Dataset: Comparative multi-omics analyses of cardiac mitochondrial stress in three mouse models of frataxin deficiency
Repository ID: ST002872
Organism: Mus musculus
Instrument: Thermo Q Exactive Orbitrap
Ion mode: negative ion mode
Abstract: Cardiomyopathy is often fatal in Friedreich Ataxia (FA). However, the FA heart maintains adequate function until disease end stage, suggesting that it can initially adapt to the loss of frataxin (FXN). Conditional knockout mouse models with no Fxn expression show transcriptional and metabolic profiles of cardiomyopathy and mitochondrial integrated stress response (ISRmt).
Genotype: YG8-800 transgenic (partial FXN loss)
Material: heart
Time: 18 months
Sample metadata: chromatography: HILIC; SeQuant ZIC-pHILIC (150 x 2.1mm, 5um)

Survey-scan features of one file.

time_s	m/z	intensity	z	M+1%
403	146.966	4.2e5	-	-
406	164.072	5.9e6	1	10
406	246.075	3.0e5	1	11
407	103.040	9.4e5	1	5
419	87.009	6.8e5	1	4
419	158.118	6.3e5	1	9
419	169.098	5.6e5	1	9
419	262.129	3.0e5	1	14
420	130.087	1.3e7	1	7
420	202.108	3.5e5	1	12
421	212.090	3.0e5	1	9
424	180.033	1.2e6	1	6
425	155.002	5.4e5	-	-
434	88.004	7.5e5	-	-
434	155.002	5.5e5	-	-
435	267.073	2.0e6	1	11
435	437.214	1.8e6	1	19
435	300.106	6.6e5	1	13
436	218.103	1.7e7	1	10
436	281.099	1.2e6	1	9
436	309.113	8.8e5	1	12
436	254.080	5.7e5	1	11
441	130.087	5.7e6	1	6
447	128.035	9.4e5	-	-
452	155.002	6.0e5	-	-
454	166.018	4.0e6	1	5
460	233.030	4.1e5	1	9
461	181.051	7.7e5	1	10
462	203.083	1.5e6	1	11
464	223.082	2.7e6	1	8
464	196.028	1.3e6	1	6
464	199.038	6.2e5	1	8
464	208.986	5.1e5	1	6
464	222.098	4.8e5	1	9
464	258.075	4.2e5	1	8
464	191.020	4.0e5	-	-
464	142.998	3.7e5	-	-
464	285.094	3.6e5	1	8
464	163.061	3.4e5	1	7
464	226.012	3.2e5	-	-
464	242.078	3.2e5	1	9
465	226.996	2.3e6	1	7
465	129.019	9.0e5	-	-
465	103.040	8.7e5	1	5
465	173.009	6.4e5	-	-
466	148.044	2.3e6	1	5
467	89.024	1.4e6	-	-
470	178.018	4.2e6	1	6
473	155.002	6.8e5	-	-
474	243.062	4.3e5	1	11
475	160.061	3.9e5	1	7
478	89.024	2.1e7	1	8
482	116.072	3.8e5	-	-
483	89.024	8.8e7	-	-
484	187.042	2.2e7	1	7
484	186.045	5.2e6	1	2
486	201.038	8.1e5	1	7
486	221.012	6.0e5	1	8
486	179.056	5.4e5	1	6
486	117.019	4.4e5	-	-
486	288.986	3.2e5	1	14
487	89.024	1.4e8	1	3
487	171.027	1.1e6	1	7
487	92.975	3.0e5	-	-
490	89.022	1.0e6	-	-
490	89.046	4.6e5	-	-
491	89.027	6.0e5	-	-
495	182.049	8.8e5	1	6
495	116.928	3.9e5	-	-
495	194.906	3.1e5	-	-
496	165.077	2.1e6	1	6
496	201.053	6.6e5	1	6
498	116.072	6.0e6	1	6
500	90.028	1.3e6	-	-
504	109.004	3.7e6	-	-
504	146.966	1.6e6	-	-
504	88.004	8.1e5	-	-
504	155.002	7.4e5	-	-
504	75.009	7.3e5	-	-
505	114.056	1.4e6	1	5
509	89.024	2.2e7	-	-
509	254.015	1.8e6	1	7
509	236.005	5.3e5	1	7
509	152.002	3.9e5	-	-
510	151.061	4.8e5	1	7
510	151.026	4.2e5	-	-
511	143.991	4.0e5	-	-
512	146.966	4.6e6	-	-
516	128.035	3.8e6	1	6
516	287.161	8.5e5	1	14
516	213.013	5.2e5	1	6
516	169.017	3.6e5	1	6
520	214.022	4.8e5	1	6
521	88.004	8.0e5	-	-
524	151.026	6.0e6	1	5
524	226.996	5.9e5	-	-
526	89.024	1.2e7	-	-
527	173.009	3.2e5	1	6
529	149.994	5.7e6	-	-
529	109.004	4.0e6	-	-
529	146.046	1.1e6	1	6
529	144.030	9.1e5	1	6
529	137.024	6.5e5	1	7
529	126.020	5.6e5	1	6
530	220.119	7.3e6	1	10
530	155.002	1.0e6	-	-
531	146.082	2.6e6	1	6
531	218.140	8.8e5	1	13
535	112.999	3.9e5	-	-
536	222.134	3.4e6	1	10
536	199.072	7.9e5	1	10
537	141.017	5.6e6	1	4
537	180.066	2.1e6	1	11
537	270.102	6.3e5	1	10
541	254.015	4.0e5	1	8
542	146.966	4.4e5	-	-
546	201.025	1.4e6	1	10
546	189.040	1.4e6	1	8
550	124.991	5.0e6	1	2
551	168.078	1.3e6	1	8
554	155.002	8.5e5	-	-
557	173.093	3.0e5	1	8
561	157.037	3.1e6	1	4
561	239.040	3.1e5	1	7
562	75.009	8.1e5	-	-
565	181.072	1.1e6	1	7
565	217.048	6.9e5	1	7
566	109.004	3.5e6	-	-
567	117.019	4.8e5	-	-
569	172.958	7.4e5	-	-
571	181.029	1.4e6	1	5
573	194.906	6.5e5	-	-
573	116.929	4.0e5	-	-
575	191.020	3.1e6	1	7
575	235.953	3.0e5	-	-
577	129.019	2.1e6	-	-
577	208.935	5.2e5	-	-
580	215.033	2.7e6	1	6
580	252.066	2.2e6	1	8
580	88.040	1.4e6	-	-
582	784.150	9.9e5	1	32
582	212.065	5.9e5	-	-
582	122.976	4.1e5	-	-
583	242.052	7.2e5	1	6
584	155.002	1.1e6	-	-
585	139.984	7.2e5	-	-
587	283.113	1.9e6	1	8
587	239.115	1.3e6	1	10
587	211.039	3.4e5	-	-
588	135.030	5.1e5	-	-
588	89.044	4.9e5	-	-
589	187.097	3.1e5	1	13
590	130.052	1.1e6	1	5
591	316.116	3.4e6	1	11
591	387.165	1.6e6	1	13
591	242.080	7.3e5	1	7
593	105.019	2.2e6	1	4
594	310.125	1.2e6	1	11
594	131.059	7.9e5	1	5
594	228.064	3.2e5	1	7
594	302.055	3.1e5	1	10
595	130.062	7.7e7	1	0
595	88.040	4.4e7	1	3
595	261.131	5.8e6	1	8
595	131.065	3.5e6	1	2
595	392.201	1.7e6	1	13
595	89.044	1.5e6	1	14
595	75.009	6.5e5	-	-
595	654.340	5.9e5	1	25
595	190.072	4.5e5	1	9
595	785.409	4.2e5	1	30
595	166.039	3.9e5	-	-
595	523.270	3.1e5	1	16
596	206.030	3.2e5	1	8
597	88.004	7.8e5	-	-
597	283.030	4.6e5	1	8
597	88.043	3.4e5	-	-
599	112.052	3.3e6	-	-
599	119.054	7.5e5	-	-
601	367.105	5.8e5	1	18
602	118.051	2.0e7	1	5
602	89.024	4.5e6	-	-
602	298.114	2.0e6	1	10
602	125.018	6.4e5	-	-
602	228.081	4.9e5	1	12
603	154.062	2.8e7	1	7
603	124.007	2.3e6	-	-
603	128.035	1.0e6	-	-
603	155.059	3.1e5	-	-
605	334.125	1.1e6	1	15
605	309.132	5.2e5	1	12
605	307.113	4.9e5	1	10
606	179.056	1.2e6	1	7
606	161.045	3.3e5	1	8
607	215.033	3.4e6	1	6
607	242.052	4.2e5	-	-
607	277.059	3.8e5	1	6
607	113.024	3.2e5	-	-
608	147.030	9.8e5	1	7
608	172.958	3.5e5	-	-
